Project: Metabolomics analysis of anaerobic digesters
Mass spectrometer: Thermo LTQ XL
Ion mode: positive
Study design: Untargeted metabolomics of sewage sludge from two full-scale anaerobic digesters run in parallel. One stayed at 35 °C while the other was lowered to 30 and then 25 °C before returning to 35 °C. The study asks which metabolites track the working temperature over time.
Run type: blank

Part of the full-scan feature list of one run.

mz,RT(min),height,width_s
64.015,0.08,3.5e5,7
88.075,0.09,3.5e5,10
198.923,0.14,7.0e3,10
399.998,0.14,4.9e3,20
124.087,0.16,8.6e3,9
88.075,0.21,3.5e5,8
325.071,0.22,1.1e4,7
59.060,0.24,2.7e5,11
286.123,0.24,7.3e3,10
88.077,0.24,5.0e3,17
83.060,0.27,2.1e4,25
64.015,0.29,3.4e5,8
60.044,0.29,3.3e5,4
164.110,0.30,1.6e5,16
100.112,0.33,5.2e3,10
105.042,0.35,9.3e3,12
302.305,0.35,5.0e3,23
104.992,0.36,9.0e3,13
88.075,0.38,3.2e5,6
59.061,0.38,5.5e3,16
268.097,0.40,1.4e4,11
96.921,0.41,9.9e3,21
286.128,0.41,5.0e3,18
196.844,0.43,8.6e3,5
88.075,0.46,3.5e5,9
164.110,0.46,1.5e5,13
553.207,0.51,8.1e3,8
112.050,0.51,6.5e3,8
239.106,0.51,5.4e3,10
88.075,0.52,3.4e5,6
60.044,0.52,3.3e5,6
59.060,0.54,3.3e5,24
427.377,0.54,3.6e4,6
210.993,0.54,5.3e3,25
123.092,0.55,9.8e3,7
371.100,0.55,5.5e3,4
212.821,0.57,7.5e3,18
423.994,0.58,6.2e3,17
83.060,0.62,2.4e4,18
124.087,0.62,8.1e3,15
277.128,0.62,5.9e3,8
210.079,0.62,5.5e3,22
151.096,0.63,1.9e4,42
368.028,0.65,1.6e4,15
164.110,0.66,1.6e5,7
194.854,0.66,1.3e4,16
105.042,0.66,8.7e3,33
100.112,0.66,5.7e3,70
168.068,0.66,5.4e3,8
286.108,0.68,1.3e4,13
286.121,0.68,1.3e4,19
289.113,0.68,5.9e3,21
235.153,0.68,5.8e3,8
380.336,0.68,5.4e3,13
88.075,0.69,3.6e5,8
59.060,0.69,3.2e5,8
228.195,0.69,3.0e4,7
288.118,0.71,8.3e3,8
152.959,0.73,1.7e4,11
479.276,0.73,8.1e3,25
164.110,0.74,1.3e5,4
207.158,0.74,2.8e4,6
224.185,0.74,6.6e3,6
438.378,0.76,2.2e4,7
64.015,0.77,3.3e5,8
144.981,0.77,3.7e4,10
424.362,0.77,1.2e4,6
172.132,0.77,9.9e3,13
502.372,0.79,8.7e4,4
251.185,0.79,7.8e4,3
496.419,0.79,2.6e4,5
111.066,0.79,2.3e4,25
146.980,0.79,1.9e4,5
523.302,0.79,1.4e4,5
112.050,0.79,7.3e3,14
526.429,0.80,7.8e4,4
546.398,0.80,7.6e4,5
193.143,0.80,7.4e4,4
482.404,0.80,6.0e4,4
570.456,0.80,5.6e4,3
512.414,0.80,3.7e4,4
556.441,0.80,3.4e4,4
590.423,0.80,3.4e4,4
273.167,0.80,2.8e4,3
468.388,0.80,2.8e4,4
166.097,0.80,1.8e4,6
210.169,0.80,1.5e4,5
231.099,0.80,9.4e3,7
286.122,0.80,8.6e3,16
711.072,0.80,5.8e3,5
284.221,0.82,5.6e4,4
165.109,0.82,3.6e4,6
244.190,0.82,3.1e4,4
614.482,0.82,2.9e4,5
325.072,0.82,1.9e4,19
114.091,0.82,1.7e4,34
230.139,0.82,9.6e3,6
246.206,0.83,4.4e4,8
302.243,0.83,2.0e4,3
346.331,0.83,8.5e3,8
123.091,0.85,1.9e5,8
290.268,0.85,8.2e4,4
118.086,0.85,8.0e4,7
140.001,0.85,3.7e4,7
176.139,0.85,3.3e4,7
181.028,0.85,2.5e4,8
117.113,0.85,2.2e4,5
399.357,0.85,1.9e4,5
192.141,0.85,1.2e4,6
419.276,0.85,1.1e4,10
199.039,0.85,9.1e3,5
288.253,0.85,8.8e3,7
170.128,0.85,8.8e3,11
435.250,0.85,7.7e3,23
358.367,0.86,7.4e4,6
356.352,0.86,5.4e4,6
200.022,0.86,1.8e4,7
268.097,0.86,1.4e4,19
213.113,0.86,6.5e3,6
330.336,0.88,7.6e4,7
328.320,0.88,5.8e4,6
164.106,0.88,2.2e4,7
164.114,0.88,1.7e4,9
316.320,0.88,1.5e4,5
164.102,0.88,6.3e3,6
67.029,0.88,5.0e3,20
101.070,0.89,1.0e5,9
124.086,0.89,2.5e4,11
82.970,0.89,5.5e3,6
60.044,0.91,2.1e5,4
302.305,0.91,1.2e5,6
372.347,0.91,6.5e4,7
178.125,0.91,5.6e3,11
370.331,0.93,3.6e4,9
56.049,0.93,6.6e3,12
258.279,0.93,6.4e3,7
59.061,0.93,6.2e3,11
288.289,0.93,5.7e3,5
64.015,0.94,2.3e5,7
153.063,0.94,6.7e3,10
274.273,0.96,8.6e4,8
104.992,0.96,6.9e4,6
117.113,0.97,9.4e3,7
80.947,0.97,5.6e3,22
114.102,0.97,5.1e3,13
112.895,0.99,1.1e5,7
139.914,0.99,3.3e4,8
136.939,0.99,2.8e4,8
398.002,0.99,2.3e4,9
114.892,0.99,1.9e4,9
123.940,0.99,1.3e4,13
425.020,0.99,7.1e3,9
382.028,1.00,1.6e4,11
141.912,1.00,8.5e3,6
593.201,1.00,7.6e3,9
264.951,1.00,6.9e3,7
213.847,1.00,6.1e3,12
308.095,1.02,7.6e4,9
120.966,1.02,3.3e4,8
286.120,1.02,2.1e4,23
609.175,1.02,1.8e4,9
286.105,1.02,1.7e4,9
98.918,1.02,1.1e4,6
114.893,1.02,9.0e3,8
384.025,1.02,8.7e3,10
287.116,1.03,1.5e5,71
189.052,1.03,2.8e4,17
96.921,1.03,2.7e4,11
399.999,1.03,1.5e4,10
553.208,1.03,1.2e4,13
364.091,1.03,9.4e3,9
571.219,1.03,9.1e3,13
89.079,1.03,7.1e3,12
182.948,1.05,2.6e4,20
105.042,1.05,1.4e4,10
286.129,1.05,7.7e3,21
131.081,1.05,6.9e3,14
60.044,1.06,1.7e5,6
286.098,1.06,6.6e3,25
217.104,1.08,1.9e4,42
173.078,1.08,1.7e4,13
120.966,1.08,1.3e4,8
81.044,1.08,1.2e4,10
152.959,1.10,2.8e4,4
166.974,1.10,2.0e4,20
268.103,1.10,1.7e4,39
198.922,1.10,1.1e4,10
112.050,1.10,9.4e3,8
286.108,1.11,2.5e4,11
143.081,1.11,9.6e3,25
286.101,1.11,6.8e3,11
325.072,1.13,2.2e4,24
233.078,1.13,1.6e4,43
96.921,1.13,1.5e4,12
286.121,1.13,1.4e4,10
194.854,1.13,8.7e3,20
60.044,1.14,1.9e5,5
196.125,1.14,7.9e3,7
288.117,1.16,1.2e4,10
199.188,1.16,6.0e3,25
